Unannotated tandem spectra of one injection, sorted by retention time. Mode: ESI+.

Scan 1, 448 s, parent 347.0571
103.0539;1109,
131.0491;10000,
132.0520;1038,
135.0413;451,
163.0377;2561,
181.0036;1180,
183.0040;435

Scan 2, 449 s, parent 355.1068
135.0460;1166,
137.0605;1765,
163.0404;1703,
165.0538;10000,
166.0565;1107,
249.0876;414,
279.1010;422,
309.1165;797,
319.0942;923,
337.1091;470

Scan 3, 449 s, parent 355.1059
135.0432;1075,
137.0605;1973,
151.0376;754,
163.0373;1382,
165.0545;10000,
166.0573;1171,
175.0396;511,
177.0546;436,
277.0871;440,
309.1098;1092,
319.0935;1334,
320.0982;533,
337.1006;784

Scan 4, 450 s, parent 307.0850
95.1072;632,
145.0274;641,
217.0634;2042,
218.0712;1666,
219.0811;650,
234.0620;613,
235.0664;458,
245.0572;1154,
247.0721;4514,
248.0829;833,
249.0920;4294,
250.1022;970,
262.0655;659,
262.1437;549,
275.0688;10000,
275.1601;549,
276.0744;2317,
276.1223;641,
277.0857;5044,
278.0876;870,
289.0843;1263,
290.1148;522

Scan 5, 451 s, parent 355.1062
135.0436;1243,
137.0589;2003,
151.0392;1016,
163.0387;821,
165.0546;10000,
166.0579;883,
309.1111;826,
319.0942;923,
337.1077;609

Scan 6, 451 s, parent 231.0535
91.0536;845,
103.0555;680,
115.0548;4077,
116.0569;1050,
117.0695;8589,
118.0670;772,
128.0631;2101,
129.0702;5889,
130.0758;958,
131.0473;875,
135.0462;1741,
143.0491;5127,
144.0566;1122,
145.0638;10000,
146.0680;1627,
155.0534;772,
157.0643;3328,
158.0642;1349,
160.0515;1143,
163.0359;1154,
171.0442;2944,
173.0576;2749,
174.0640;690,
175.0746;2842,
185.0583;1504,
188.0480;1421,
189.0475;782,
201.0554;1483

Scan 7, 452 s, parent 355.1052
135.0445;887,
137.0598;1530,
151.0379;1219,
163.0409;463,
165.0542;10000,
166.0587;748,
173.0605;413,
201.0541;442,
309.1095;858,
319.0960;1012,
337.1103;454

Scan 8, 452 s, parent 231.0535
103.0542;784,
115.0534;5093,
116.0572;532,
117.0696;7861,
127.0543;550,
128.0627;2173,
129.0686;6860,
131.0495;865,
131.0814;514,
135.0479;1299,
143.0481;4634,
144.0536;514,
145.0630;10000,
146.0711;1858,
155.0492;1226,
157.0640;4014,
163.0356;1019,
171.0429;3633,
172.0531;784,
173.0571;3796,
174.0625;731,
175.0741;3337,
185.0617;2037,
188.0486;1019,
189.0484;695,
201.0586;721,
202.0625;911,
203.0786;568

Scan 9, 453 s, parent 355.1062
135.0435;1010,
137.0597;1373,
151.0388;1017,
163.0397;485,
165.0546;10000,
166.0580;960,
309.1102;696,
319.0950;1124,
337.1091;591

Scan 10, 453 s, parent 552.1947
135.0449;2042,
137.0592;6772,
138.0617;436,
165.0543;696,
203.0706;508,
205.0855;10000,
206.0916;1814,
307.0948;444,
325.1042;857,
337.1071;649

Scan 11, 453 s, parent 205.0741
94.0401;1157,
122.0356;2479,
137.0595;10000,
138.0630;842

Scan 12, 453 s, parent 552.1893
135.0452;1534,
137.0597;6582,
138.0649;534,
165.0566;474,
203.0710;485,
205.0846;10000,
206.0903;1254,
231.0591;564,
307.0995;482,
325.1148;493,
337.1053;635

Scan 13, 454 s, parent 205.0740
81.0336;476,
94.0399;1035,
122.0364;2549,
137.0588;10000,
138.0639;732

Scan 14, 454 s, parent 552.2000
81.0328;479,
135.0421;2207,
137.0598;7124,
138.0633;653,
165.0544;401,
205.0854;10000,
206.0910;1793,
231.0646;653,
307.0906;710,
325.1150;566

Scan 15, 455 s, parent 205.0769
81.0328;635,
94.0414;1182,
117.0695;515,
122.0361;2551,
137.0591;10000,
138.0646;966

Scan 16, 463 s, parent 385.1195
130.0486;646,
137.0576;2100,
151.0418;1109,
165.0538;10000,
166.0598;1626,
175.0812;646,
176.0688;538,
191.0712;1647,
231.0674;538,
277.1236;538,
294.0878;527,
349.1198;603,
350.1093;775

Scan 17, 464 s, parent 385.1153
137.0611;2603,
151.0393;1901,
163.0691;515,
165.0532;10000,
166.0620;577,
191.0728;2025,
231.1017;479,
276.0643;479,
281.1138;444,
336.1159;462,
339.1187;968,
349.1353;880,
367.1204;1083,
368.1118;613

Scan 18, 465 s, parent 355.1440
137.0597;10000,
138.0639;982,
151.0812;2024,
165.0543;1831,
172.0977;1665,
179.0679;982,
188.0814;1678,
189.0863;1520,
201.0929;4924,
216.0765;982,
231.1011;2808,
254.0914;3345,
261.0913;962,
269.0789;2827,
270.0884;2866,
274.0974;1208,
275.1058;1254,
284.1042;6577,
285.1104;2542,
290.0903;975,
291.1029;2043,
297.1103;1288,
305.1171;2097,
306.1264;4858,
307.0898;1427,
310.1190;1500,
322.1157;2269,
337.1487;1447

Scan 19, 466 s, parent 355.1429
137.0600;10000,
138.0631;1207,
151.0742;2791,
175.0779;1088,
188.0851;2229,
189.0913;1541,
201.0890;5630,
203.1053;1029,
231.1007;2761,
254.0944;2844,
262.1034;1229,
269.0815;3169,
270.0885;2700,
274.0975;1985,
275.1063;1014,
284.1046;7598,
285.1095;4229,
290.0930;1188,
291.0988;2825,
292.1019;1022,
294.1255;1481,
297.1092;1992,
305.1161;2954,
306.1250;4758,
307.0988;2007,
310.1190;1863,
322.1205;2107,
337.1360;1659

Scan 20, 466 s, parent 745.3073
137.0601;3542,
151.0751;1226,
167.0695;404,
175.0758;4683,
176.0801;536,
187.0751;861,
189.0911;5493,
190.1001;639,
201.0911;1836,
202.0945;411,
203.1089;1202,
205.0872;3948,
206.0932;516,
219.1019;4121,
220.1057;759,
231.0990;1664,
235.0962;7661,
236.0999;856,
249.1122;6982,
250.1154;1381,
284.1066;1170,
285.1123;979,
325.1461;1231,
337.1438;4526,
338.1399;859,
355.1544;10000,
356.1599;2445,
556.4160;472

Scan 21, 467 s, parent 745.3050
137.0599;4224,
151.0755;1998,
175.0752;3782,
176.0796;458,
187.0757;743,
189.0910;5239,
190.0942;624,
201.0911;1827,
203.1035;876,
205.0854;4478,
206.0889;609,
219.1015;4102,
220.1053;624,
231.1033;1534,
235.0958;7686,
236.0999;905,
249.1120;6660,
250.1154;1176,
284.1072;1140,
285.1123;1146,
325.1412;942,
337.1427;3987,
338.1466;875,
355.1529;10000,
356.1572;2391

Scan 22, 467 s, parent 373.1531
137.0591;4956,
138.0611;553,
151.0765;2583,
165.0513;607,
175.0759;625,
189.0922;1171,
191.0675;485,
201.0919;1974,
203.1030;1035,
231.1091;649,
254.0910;653,
262.0908;543,
269.0791;1774,
270.0882;1028,
274.0962;550,
277.1154;646,
284.1038;10000,
285.1063;2749,
293.1176;525,
294.1347;649,
297.1129;1364,
305.1165;1713,
306.1238;1885,
310.1175;671,
322.1212;956,
325.1453;800,
326.1502;546,
337.1447;2227

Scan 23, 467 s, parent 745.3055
137.0602;3779,
151.0753;2152,
175.0753;4661,
176.0802;664,
187.0743;539,
189.0907;5757,
190.0943;881,
201.0912;2140,
202.0937;522,
203.1042;533,
205.0860;4517,
206.0880;479,
217.0875;404,
219.1018;4341,
220.1047;762,
231.1014;1609,
235.0966;7388,
236.0989;797,
249.1122;7070,
250.1139;1316,
284.1030;1187,
285.1116;1304,
325.1439;1355,
337.1440;3999,
338.1486;892,
355.1525;10000,
356.1571;2428

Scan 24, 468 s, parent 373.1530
136.0520;660,
137.0593;6279,
138.0633;790,
151.0730;2671,
175.0752;1011,
177.0856;629,
189.0937;866,
201.0906;2612,
202.0936;656,
203.1079;843,
231.1013;836,
253.0849;652,
262.0937;668,
269.0818;1664,
270.0832;1472,
274.1013;671,
277.1187;706,
284.1032;10000,
285.1116;3193,
291.0984;817,
297.1104;1702,
305.1176;2258,
306.1191;2551,
307.1287;649,
310.1175;771,
325.1443;912,
337.1371;1763,
338.1448;809

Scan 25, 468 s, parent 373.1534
137.0600;4592,
138.0648;902,
151.0756;2070,
165.0524;776,
175.0737;954,
189.0891;2100,
201.0893;2448,
203.1056;1028,
231.1026;1017,
254.0976;1028,
269.0820;2136,
270.0906;947,
277.1212;695,
284.1045;10000,
285.1085;4436,
286.1027;558,
291.1018;869,
293.1136;547,
294.1229;610,
297.1087;1897,
305.1207;1904,
306.1234;2122,
307.1208;991,
310.1174;958,
322.1177;884,
325.1433;1235,
327.1509;562,
337.1418;2803

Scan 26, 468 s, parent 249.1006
130.0798;408,
157.0634;486,
158.0727;1819,
159.0444;959,
159.0732;613,
173.0567;427,
174.0665;8013,
175.0708;916,
189.0918;10000,
190.0938;1327,
201.0901;4270,
202.0955;741

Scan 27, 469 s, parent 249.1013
129.0693;613,
151.0765;480,
157.0642;480,
158.0730;1848,
159.0429;1451,
174.0661;6797,
175.0702;872,
188.0760;423,
189.0904;10000,
190.0945;1616,
201.0927;4272,
202.0922;793

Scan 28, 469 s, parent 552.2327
85.0283;1979,
97.0268;887,
127.0385;781,
137.0609;6387,
145.0466;2191,
151.0718;2494,
175.0743;10000,
176.0750;1357,
187.0717;1047,
189.0908;9487,
190.0912;950,
201.0897;2803,
203.1086;1207,
205.0851;6484,
219.1030;4375,
220.1122;843,
231.1025;1802,
235.0983;3948,
249.1145;4968,
250.1161;1091,
284.1071;1322,
285.1114;2422,
305.1165;1047,
325.1423;1881,
337.1474;3533,
338.1482;905,
355.1529;6284,
356.1723;1278

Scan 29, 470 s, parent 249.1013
157.0657;512,
158.0731;1641,
159.0450;1069,
174.0680;6206,
175.0697;626,
188.0811;448,
189.0908;10000,
190.0940;1188,
201.0903;4421,
202.0940;953

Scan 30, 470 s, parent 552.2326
85.0273;1592,
137.0589;6646,
145.0477;1849,
151.0739;3247,
175.0751;7627,
176.0786;1125,
187.0774;1704,
189.0899;10000,
190.0968;1061,
201.0922;3384,
202.0933;780,
205.0841;3618,
206.0906;1230,
217.0889;884,
219.1028;3096,
220.1055;820,
231.0994;1270,
235.0955;3682,
236.1046;868,
249.1119;3875,
285.1199;1141,
286.1245;973,
306.1217;933,
325.1441;2002,
337.1436;3086,
338.1410;1334,
355.1505;5830,
356.1631;1648

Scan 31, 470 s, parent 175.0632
77.0365;1064,
78.0453;996,
89.0353;1324,
103.0536;2021,
104.0655;1160,
105.0343;648,
115.0544;10000,
116.0675;1731,
117.0384;561,
117.0675;1228,
127.0570;619,
128.0598;764,
129.0729;532,
131.0499;8154,
132.0568;3704,
133.0586;842,
134.0382;648,
143.0461;493,
144.0539;2649,
145.0664;503,
155.0603;590,
159.0443;2137,
160.0517;8745,
161.0572;803

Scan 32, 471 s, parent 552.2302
85.0283;1749,
137.0589;5708,
138.0629;898,
145.0483;1539,
151.0747;3384,
175.0740;9858,
176.0791;1166,
180.0907;793,
187.0787;1290,
189.0889;10000,
190.0960;1042,
201.0918;3118,
203.1048;1013,
205.0874;4944,
219.0993;3154,
220.1046;1234,
231.1036;2074,
235.0962;5352,
249.1148;3777,
250.1195;793,
284.1083;1252,
285.1131;2476,
325.1419;1224,
327.1563;755,
337.1459;3862,
338.1440;870,
355.1524;5630,
356.1558;1549

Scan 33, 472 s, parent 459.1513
79.0560;400,
91.0528;657,
93.0705;1259,
103.0543;5996,
104.0589;793,
121.0660;10000,
122.0677;1594,
131.0493;6396,
149.0590;5366,
150.0612;1072,
297.1010;443

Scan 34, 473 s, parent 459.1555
69.0110;471,
77.0381;773,
81.0321;515,
91.0532;880,
93.0705;2365,
103.0526;5210,
119.0453;649,
121.0645;9956,
122.0667;1298,
131.0485;6870,
132.0551;773,
149.0589;10000,
150.0669;1254

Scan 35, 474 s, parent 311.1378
69.0336;681,
79.0557;651,
81.0340;1370,
85.0296;814,
91.0528;800,
93.0695;3308,
94.0722;577,
99.0430;1096,
105.0702;674,
107.0453;422,
109.0275;881,
121.1030;2383,
122.1045;829,
149.0959;10000,
150.0988;1162,
167.1063;3301,
168.1090;459,
293.1370;918

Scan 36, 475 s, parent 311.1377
69.0312;797,
79.0539;774,
81.0333;1324,
85.0288;806,
93.0705;2458,
97.0266;665,
109.0302;769,
121.1002;3738,
149.0965;10000,
150.0980;1042,
167.1059;2771,
293.1377;405

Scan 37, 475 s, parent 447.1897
149.0963;10000,
150.1005;959,
167.1071;1647,
293.1391;1541,
311.1472;1538

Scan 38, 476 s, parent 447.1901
149.0963;10000,
150.0982;1028,
167.1082;1108,
293.1348;1247,
311.1465;1738

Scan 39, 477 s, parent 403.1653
137.0595;10000,
151.0792;2284,
167.0683;3328,
175.0758;5400,
181.0849;6060,
187.0752;2307,
188.0825;1323,
189.0900;4180,
201.0906;1407,
202.0996;1467,
204.0788;2230,
205.0873;3000,
217.0824;1407,
219.1036;5664,
231.1037;3984,
233.1177;1467,
261.1118;2069,
299.0915;2605,
305.1088;1377,
314.1158;8306,
315.1176;3721,
327.1197;1962,
335.1256;1294,
336.1342;3108,
340.1270;1515,
355.1628;1473,
367.1520;2152,
385.1622;1622

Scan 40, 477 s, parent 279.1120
145.0654;1159,
159.0796;945,
173.0587;983,
187.0749;656,
188.0824;10000,
189.0618;1294,
189.0860;1918,
198.0677;442,
202.0956;641,
203.0724;524,
204.0782;7744,
205.0802;917,
218.0966;669,
219.1012;8047,
220.1040;742,
231.1011;6387,
232.1076;1228,
249.1068;531

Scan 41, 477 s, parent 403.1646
137.0600;10000,
138.0632;1063,
151.0758;2129,
163.0745;778,
167.0688;1194,
175.0748;4697,
181.0870;5239,
187.0767;1711,
189.0900;2289,
202.0987;1266,
204.0786;1630,
205.0853;1176,
217.0868;1079,
219.0996;6118,
220.1048;1044,
231.1002;3499,
233.1147;1394,
261.1103;2764,
299.0908;1941,
314.1126;5952,
315.1186;2059,
324.1312;1556,
327.1275;901,
335.1265;905,
336.1331;2070,
340.1303;1245,
355.1552;874,
367.1532;2161

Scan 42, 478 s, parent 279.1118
145.0651;1501,
159.0796;680,
173.0611;680,
174.0662;451,
187.0743;763,
188.0827;10000,
189.0565;1533,
189.0878;2067,
201.0554;419,
202.0975;743,
204.0778;7202,
205.0811;763,
218.0903;886,
219.1012;7988,
220.1055;1010,
231.1010;5991,
232.1044;961

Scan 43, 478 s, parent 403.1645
137.0601;10000,
138.0635;1087,
151.0762;1033,
166.0622;851,
175.0758;4473,
181.0864;4783,
187.0744;1816,
188.0815;820,
189.0902;1656,
202.0993;1281,
204.0766;1631,
205.0847;1282,
217.0842;789,
219.1010;5234,
231.1021;3833,
233.1165;1283,
249.1117;922,
261.1107;2080,
299.0916;1220,
314.1153;4521,
315.1178;1846,
321.1087;1046,
324.1358;1116,
327.1233;786,
335.1248;948,
336.1354;2174,
340.1283;804,
367.1570;1707

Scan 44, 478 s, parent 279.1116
145.0659;1616,
159.0813;992,
173.0591;657,
187.0781;569,
188.0834;10000,
189.0574;1636,
189.0877;2260,
198.0658;535,
201.0567;445,
202.1003;452,
204.0767;8677,
205.0822;969,
218.0900;1138,
219.1022;7500,
220.1053;891,
231.1010;5869,
232.1049;973

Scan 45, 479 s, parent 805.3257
137.0601;931,
175.0765;966,
181.0862;646,
205.0862;1979,
219.1027;2129,
235.0959;3508,
236.0998;422,
249.1120;2284,
250.1125;433,
265.1073;782,
279.1222;10000,
280.1259;1458,
314.1107;564,
355.1511;602,
367.1547;726,
385.1631;6670,
386.1675;1300,
403.1732;1877,
404.1764;502

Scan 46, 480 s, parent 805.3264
137.0602;811,
175.0760;1230,
181.0868;537,
205.0858;2106,
219.1018;1840,
235.0965;3374,
236.0989;425,
249.1124;2122,
279.1227;10000,
280.1253;1432,
314.1151;555,
355.1567;504,
367.1531;673,
385.1646;5708,
386.1665;1353,
403.1750;1699,
404.1779;435

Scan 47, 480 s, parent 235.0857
115.0551;3845,
129.0727;901,
137.0568;716,
143.0494;1016,
144.0641;612,
145.0626;808,
157.0631;589,
159.1159;554,
160.0513;4607,
161.0469;693,
172.0614;1443,
173.0640;786,
175.0760;10000,
176.0781;1940,
187.0730;7412,
188.0751;1779,
189.0852;924,
190.0795;716,
202.0924;635

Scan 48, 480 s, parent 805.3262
137.0602;1011,
175.0751;958,
181.0863;461,
205.0860;1826,
219.1019;1919,
235.0961;3640,
236.0975;526,
249.1114;1970,
279.1217;10000,
280.1261;1521,
314.1132;464,
355.1516;439,
367.1552;664,
385.1626;5576,
386.1678;1307,
403.1751;1960,
404.1784;465

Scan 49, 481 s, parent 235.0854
111.0370;616,
115.0521;3252,
117.0677;914,
129.0703;751,
137.0591;1136,
143.0528;1174,
144.0596;809,
145.0620;616,
157.0625;943,
159.0868;510,
160.0532;3589,
172.0470;1241,
173.0600;664,
175.0752;10000,
176.0770;1174,
187.0754;5649,
188.0773;1511,
189.1042;616,
202.0949;674

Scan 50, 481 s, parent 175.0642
69.0022;435,
89.0393;635,
91.0510;976,
102.0512;481,
104.0617;582,
114.0454;408,
115.0537;10000,
116.0591;2386,
117.0692;1076,
119.0476;795,
131.0505;1490,
132.0564;2593,
143.0527;822,
144.0639;1003,
145.0661;695,
147.0823;1604,
160.0497;7866,
161.0541;768

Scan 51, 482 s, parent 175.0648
91.0515;758,
103.0531;463,
104.0616;667,
105.0707;555,
115.0545;10000,
116.0615;1046,
117.0728;1165,
128.0648;863,
131.0509;2710,
132.0567;3826,
133.0568;576,
143.0521;576,
144.0560;1754,
145.0606;421,
160.0507;7139,
161.0510;793

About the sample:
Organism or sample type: Eremophila macdonnellii
Acquired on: micrOTOF-Q II
Phylogenetic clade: h
Material: leaf extract
Setting: eremean
Dataset: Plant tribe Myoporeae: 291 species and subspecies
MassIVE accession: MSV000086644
